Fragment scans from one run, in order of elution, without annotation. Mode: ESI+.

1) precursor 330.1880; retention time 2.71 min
         M/Z            I
-------------------------
     70.0702          323
    120.0833          333
    141.1006          540
    169.0978         1000
    170.1029          233
    183.1123          313
    217.1342          548
    245.1268          313
    270.1644          468
    298.1556          824

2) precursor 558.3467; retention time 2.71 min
         M/Z            I
-------------------------
     70.0690           42
     98.0617           54
    171.1485           57
    195.1164           32
    263.1405          889
    264.1459           93
    326.2074           40
    360.1935         1000
    361.1967          138
    362.1976           51

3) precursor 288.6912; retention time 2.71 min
         M/Z            I
-------------------------
     80.0531          118
    110.0735          655
    130.0656          177
    138.0647          188
    155.0964          101
    178.1361         1000
    207.1323          126
    223.1569          611
    224.1550          120
    251.1501          260

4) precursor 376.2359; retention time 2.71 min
         M/Z            I
-------------------------
     70.0683          119
     86.0995          109
    116.0749          137
    120.0843          494
    152.1104          109
    178.0901          106
    196.1186          109
    229.1571         1000
    230.1591          128
    261.1328          116

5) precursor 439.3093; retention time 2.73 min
         M/Z            I
-------------------------
     70.0681           64
     86.0965           60
     98.0624           94
    116.0741           82
    183.1510          782
    184.1527          163
    211.1461         1000
    212.1497          154
    229.1570          329
    326.2078          165

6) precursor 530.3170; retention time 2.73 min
         M/Z            I
-------------------------
    127.0904          146
    155.0836          222
    217.1360          136
    229.1555         1000
    230.1580          106
    245.1297           71
    284.1385           98
    286.1757           87
    302.1527           74
    383.2303          134

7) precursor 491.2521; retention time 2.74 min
         M/Z            I
-------------------------
    104.0544          405
    116.0709          252
    120.0836          435
    181.1002          319
    201.1066          430
    217.1335         1000
    229.1059          413
    245.1306          635
    263.1428          407
    376.1677          580

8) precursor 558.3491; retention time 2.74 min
         M/Z            I
-------------------------
    171.1496           97
    195.1166           95
    229.1539           44
    230.1591           39
    263.1408          983
    264.1428          216
    326.2130           44
    360.1925         1000
    361.1974          178
    362.2021           46

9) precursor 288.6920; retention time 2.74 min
         M/Z            I
-------------------------
    110.0723         1000
    116.0732          190
    130.0656          193
    155.0964          222
    164.0163          120
    178.1320          665
    179.1412          168
    206.1298          149
    223.1594          876
    251.1529          237

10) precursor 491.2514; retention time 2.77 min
         M/Z            I
-------------------------
    104.0526          232
    120.0834          275
    181.0975          365
    201.1082          515
    217.1340         1000
    245.1286          238
    263.1437          373
    358.1590          253
    360.1848          255
    376.1707          751

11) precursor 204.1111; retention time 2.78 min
         M/Z            I
-------------------------
    130.0672           65
    155.9787           61
    158.0600          129
    158.9862           72
    159.0702         1000
    160.0713          186
    161.0826           61
    162.0534          100
    172.0768          292
    202.1237          372

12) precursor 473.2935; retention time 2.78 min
         M/Z            I
-------------------------
     86.0995           76
    120.0808          159
    147.1131           72
    185.0760           74
    187.1057           70
    217.1374          343
    229.1577         1000
    245.1358          138
    301.1374           79
    449.2053           70

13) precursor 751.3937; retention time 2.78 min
         M/Z            I
-------------------------
    169.1338          231
    197.1298          241
    233.1311          336
    261.1230          420
    263.1395          727
    326.1743          354
    360.1939          297
    461.2429          155
    489.2375         1000
    490.2333          155

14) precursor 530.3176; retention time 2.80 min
         M/Z            I
-------------------------
    120.0837           78
    127.0890          202
    155.0829          302
    217.1340           70
    229.1562         1000
    230.1609           93
    245.1310           73
    286.1769          114
    302.1522           61
    383.2299          115

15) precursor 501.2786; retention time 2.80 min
         M/Z            I
-------------------------
    136.0752          241
    155.0820          307
    183.1492          408
    217.1349          375
    229.1021          295
    230.1147         1000
    233.1302          323
    245.1312          293
    252.1364          243
    337.2196          273

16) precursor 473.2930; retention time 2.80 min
         M/Z            I
-------------------------
    120.0814           86
    130.0507           84
    183.1496          206
    208.0501           71
    215.1437          127
    217.1312          655
    224.1162           84
    229.1582         1000
    230.1580          222
    245.1270          131

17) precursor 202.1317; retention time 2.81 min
         M/Z            I
-------------------------
     92.0660           30
    120.0456           61
    130.0652           89
    131.0703          101
    158.0611          126
    159.0697         1000
    160.0771          160
    172.0802           39
    173.0762           41
    200.1103           37

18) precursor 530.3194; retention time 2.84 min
         M/Z            I
-------------------------
    120.0826           39
    127.0894          236
    155.0829          287
    217.1351           39
    229.1565         1000
    230.1589          110
    245.1290           37
    274.1552           37
    284.1401           57
    302.1501           49

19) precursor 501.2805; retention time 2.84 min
         M/Z            I
-------------------------
     70.0661          214
    136.0775          241
    155.0816          357
    183.1506          223
    213.0910          193
    217.1333          277
    230.1149         1000
    233.1305          230
    337.2247          436
    365.2189          251

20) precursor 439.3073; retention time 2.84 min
         M/Z            I
-------------------------
     70.0674           85
     98.0619           87
    183.1517          190
    211.1434          241
    215.1422           71
    226.1575          100
    229.1543         1000
    326.2097          461
    327.2221          100
    389.2159          104

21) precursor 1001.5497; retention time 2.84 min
         M/Z            I
-------------------------
    155.0832          209
    230.1145          735
    233.1295          293
    245.1235          282
    252.1336          385
    337.2212          993
    338.2224          393
    365.2182          899
    594.3218         1000
    595.3242          341

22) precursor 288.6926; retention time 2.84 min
         M/Z            I
-------------------------
     70.0700          121
     95.0634          116
     98.0619           71
    110.0731         1000
    111.0741           99
    165.1357           82
    178.1343          617
    223.1540          522
    251.1474          131
    286.1863           73

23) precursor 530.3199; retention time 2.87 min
         M/Z            I
-------------------------
     70.0682           34
    120.0847           32
    127.0890          205
    155.0840          257
    217.1340           32
    229.1569         1000
    230.1599          108
    274.1559           35
    284.1407           67
    302.1518           40

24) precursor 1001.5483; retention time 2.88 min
         M/Z            I
-------------------------
    230.1148          536
    233.1290          217
    240.1756          241
    245.1301          388
    252.1335          264
    261.1257          260
    337.2256         1000
    365.2241          579
    366.2174          256
    594.3227          691

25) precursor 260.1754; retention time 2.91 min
         M/Z            I
-------------------------
    159.0694          484
    165.0137          158
    172.0858          235
    175.0645         1000
    176.0667          195
    186.0933          530
    189.0827          186
    199.1022          158
    200.1108          167
    242.1572          222

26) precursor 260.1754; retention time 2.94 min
         M/Z            I
-------------------------
    122.0513          185
    132.0793          170
    146.0613          290
    147.0742          315
    159.0656          565
    172.0771          265
    175.0670         1000
    186.0955          210
    187.0871          260
    188.0707          640

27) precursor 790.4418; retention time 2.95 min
         M/Z            I
-------------------------
    136.0779          172
    229.1561          538
    233.1253          130
    261.1265          270
    286.1750          247
    383.2294         1000
    384.2298          176
    408.1862          106
    530.2951          105
    562.2531          121

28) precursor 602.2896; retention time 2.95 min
         M/Z            I
-------------------------
     70.0680          148
    116.0716          167
    217.1345         1000
    218.1348          236
    245.1295          485
    257.1020           94
    263.1409          108
    340.1295          261
    341.1389           83
    360.1912          135

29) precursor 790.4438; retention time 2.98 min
         M/Z            I
-------------------------
    136.0810          100
    155.0819          189
    229.1564          946
    233.1298          246
    261.1230          224
    286.1779          290
    383.2294         1000
    384.2321          248
    408.1903          124
    530.2946          185

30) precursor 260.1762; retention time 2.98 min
         M/Z            I
-------------------------
    116.0501          265
    147.0701          191
    158.0635          296
    159.0661          661
    162.0602          226
    172.0807          461
    175.0654         1000
    184.0799          213
    186.0927          791
    188.0704          335

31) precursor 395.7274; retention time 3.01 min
         M/Z            I
-------------------------
     70.0658          378
     98.0605          221
    136.0771          513
    137.0850          262
    217.1333         1000
    229.1524          292
    233.1322          649
    245.1277          466
    246.1398          218
    261.1255          463

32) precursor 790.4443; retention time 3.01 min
         M/Z            I
-------------------------
    155.0832          175
    217.1322          102
    229.1556          632
    233.1294          144
    245.1242          100
    261.1243          187
    286.1773          281
    383.2286         1000
    384.2308          229
    530.2953          124

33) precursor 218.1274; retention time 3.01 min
         M/Z            I
-------------------------
    130.0685          165
    131.0631           85
    146.0616          209
    158.0629          396
    159.0693         1000
    160.0728           77
    162.0598          170
    175.0626          450
    176.0682          212
    216.1406          113

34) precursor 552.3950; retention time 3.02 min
         M/Z            I
-------------------------
    183.1504          425
    211.1451          361
    212.1436          102
    229.1565         1000
    230.1570          146
    232.1744           59
    306.2182           68
    324.2275           82
    325.2234           75
    342.2398           83

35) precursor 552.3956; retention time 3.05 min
         M/Z            I
-------------------------
     86.1015           52
    183.1516          325
    184.1483           74
    211.1463          476
    212.1450          113
    229.1559         1000
    230.1546           59
    296.2293           46
    324.2274           57
    342.2370           63

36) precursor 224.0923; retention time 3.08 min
         M/Z            I
-------------------------
    152.0530          101
    153.0487           57
    171.0572           27
    179.0632         1000
    180.0647          114
    181.0770          116
    197.0752           71
    207.0576          405
    208.0659           40

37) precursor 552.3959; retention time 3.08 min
         M/Z            I
-------------------------
     70.0662           76
    183.1505          210
    211.1442          788
    212.1453          104
    229.1592         1000
    230.1573           51
    231.1680          119
    324.2298          123
    342.2347           60
    439.2768          115

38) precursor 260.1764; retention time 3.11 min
         M/Z            I
-------------------------
    146.0639          252
    147.0682          546
    159.0709          656
    160.0807          181
    162.0566          184
    172.0767          433
    175.0659         1000
    176.0696          316
    186.0852          223
    188.0757          277

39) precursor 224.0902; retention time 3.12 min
         M/Z            I
-------------------------
    152.0511           66
    171.0560           55
    178.0360           48
    179.0620         1000
    180.0660          113
    181.0727          117
    197.0740           58
    207.0573          519
    208.0617          121
    224.0876           45

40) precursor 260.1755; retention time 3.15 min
         M/Z            I
-------------------------
    119.0725          141
    146.0604          329
    147.0699          381
    159.0705          454
    162.0519          266
    174.0588          165
    175.0667         1000
    176.0692          179
    186.0955          539
    188.0754          179

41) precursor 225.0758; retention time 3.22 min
         M/Z            I
-------------------------
    114.0128           59
    120.0468           86
    152.0533          124
    153.0493          114
    178.0315           93
    179.0618         1000
    180.0659          204
    197.0768           79
    207.0554          324
    208.0569          102

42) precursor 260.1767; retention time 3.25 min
         M/Z            I
-------------------------
    146.0607          168
    147.0699          216
    158.0647          168
    159.0715          337
    172.0759          135
    175.0642         1000
    176.0697          113
    186.0877          210
    187.0915          150
    188.0751          175

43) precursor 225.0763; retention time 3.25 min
         M/Z            I
-------------------------
    128.0522           31
    152.0504           85
    170.0571           62
    178.0438           31
    179.0609         1000
    180.0627           86
    181.0747           89
    197.0767          133
    207.0559          418
    208.0659           91

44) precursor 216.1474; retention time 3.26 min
         M/Z            I
-------------------------
    130.0651          127
    131.0775          119
    158.0548          135
    159.0710         1000
    160.0732          194
    172.0766          306
    173.0844          131
    174.0669           99
    175.0691           99
    186.0827           95

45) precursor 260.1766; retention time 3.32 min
         M/Z            I
-------------------------
    146.0591          130
    147.0683          264
    158.0603          118
    159.0684          522
    160.0729          194
    172.0738          141
    175.0627         1000
    176.0659          125
    186.0860          185
    188.0685          197

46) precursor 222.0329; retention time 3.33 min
         M/Z            I
-------------------------
    152.0558          194
    170.0620           70
    176.0146           66
    178.0269           78
    179.0606         1000
    197.0702          100
    204.0151           42
    205.0087           68
    207.0542          299

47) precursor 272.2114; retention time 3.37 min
         M/Z            I
-------------------------
    131.0705          132
    145.0617          136
    159.0746          273
    172.0796          174
    173.0681          136
    184.0759          694
    185.0867          607
    186.0882          165
    198.0961          140
    270.1878         1000

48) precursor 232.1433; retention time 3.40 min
         M/Z            I
-------------------------
    144.0444          166
    147.0701           83
    158.0600          201
    159.0699         1000
    162.0572          325
    172.0765          221
    173.0769          114
    175.0606          146
    186.0919          478
    189.0742           79

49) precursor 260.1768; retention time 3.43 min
         M/Z            I
-------------------------
    146.0632          139
    147.0707          248
    158.0612           84
    159.0699          441
    162.0570          189
    172.0764          206
    175.0638         1000
    176.0652          146
    186.0913          227
    188.0716          158

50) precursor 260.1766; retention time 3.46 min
         M/Z            I
-------------------------
    146.0608          160
    147.0687          116
    159.0695          533
    162.0565          256
    172.0769          122
    175.0649         1000
    176.0697          183
    186.0892          211
    188.0718          205
    258.1529          107

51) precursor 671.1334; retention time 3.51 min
         M/Z            I
-------------------------
    168.0078           34
    190.0432           30
    246.0047          170
    247.0053           43
    269.0812           93
    303.0629           88
    347.0529         1000
    348.0551          251
    349.0446          132
    409.1404           30

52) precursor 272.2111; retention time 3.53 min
         M/Z            I
-------------------------
    157.0713          104
    159.0680         1000
    160.0780          119
    170.0711          107
    172.0762          445
    173.0851          294
    184.0762          413
    185.0811          225
    186.0891          291
    270.1858          810

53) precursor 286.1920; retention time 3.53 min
         M/Z            I
-------------------------
    146.0672          324
    156.0823          359
    159.0711          761
    167.0744          324
    175.0652          761
    183.0685          444
    184.0792          648
    185.0854          359
    198.0911          725
    270.1874         1000

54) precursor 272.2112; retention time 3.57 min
         M/Z            I
-------------------------
    158.0632          180
    159.0681          467
    160.0729          298
    168.0853          168
    172.0796          397
    175.0652          118
    184.0744          892
    185.0837          389
    186.0883          250
    270.1860         1000

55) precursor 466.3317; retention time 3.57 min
         M/Z            I
-------------------------
    158.0830          298
    198.1156          200
    212.1280          204
    213.1621          193
    227.1649          193
    319.2396          433
    337.2536          453
    338.2520          211
    412.2857         1000
    413.2869          276

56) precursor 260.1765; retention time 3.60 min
         M/Z            I
-------------------------
    146.0641          185
    147.0692          342
    158.0635          144
    159.0688          419
    172.0780          222
    175.0639         1000
    176.0708          198
    186.0871          141
    188.0728          200
    258.1503          132

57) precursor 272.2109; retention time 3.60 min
         M/Z            I
-------------------------
    159.0672         1000
    160.0745          204
    172.0754          389
    173.0826          134
    175.0654           98
    184.0765          482
    185.0814          396
    186.0965          179
    198.0900           79
    270.1851          825

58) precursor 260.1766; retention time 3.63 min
         M/Z            I
-------------------------
    146.0629          135
    147.0695          145
    159.0687          632
    162.0556          223
    172.0778          208
    175.0635         1000
    176.0676          209
    184.0765          137
    186.0869          180
    188.0707          189

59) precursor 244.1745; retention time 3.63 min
         M/Z            I
-------------------------
    146.0622          285
    159.0680         1000
    160.0814          138
    172.0759          340
    174.0557          123
    175.0677          438
    184.0775          271
    186.0649          115
    198.1049           81
    242.1550          101

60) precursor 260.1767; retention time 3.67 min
         M/Z            I
-------------------------
    146.0608          119
    147.0683          284
    159.0696          813
    160.0739          132
    162.0552          199
    172.0764          289
    175.0633         1000
    186.0883          269
    188.0714          272
    258.1522          134

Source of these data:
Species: Pseudomonas aeruginosa
MS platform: microTOF LC
Preparation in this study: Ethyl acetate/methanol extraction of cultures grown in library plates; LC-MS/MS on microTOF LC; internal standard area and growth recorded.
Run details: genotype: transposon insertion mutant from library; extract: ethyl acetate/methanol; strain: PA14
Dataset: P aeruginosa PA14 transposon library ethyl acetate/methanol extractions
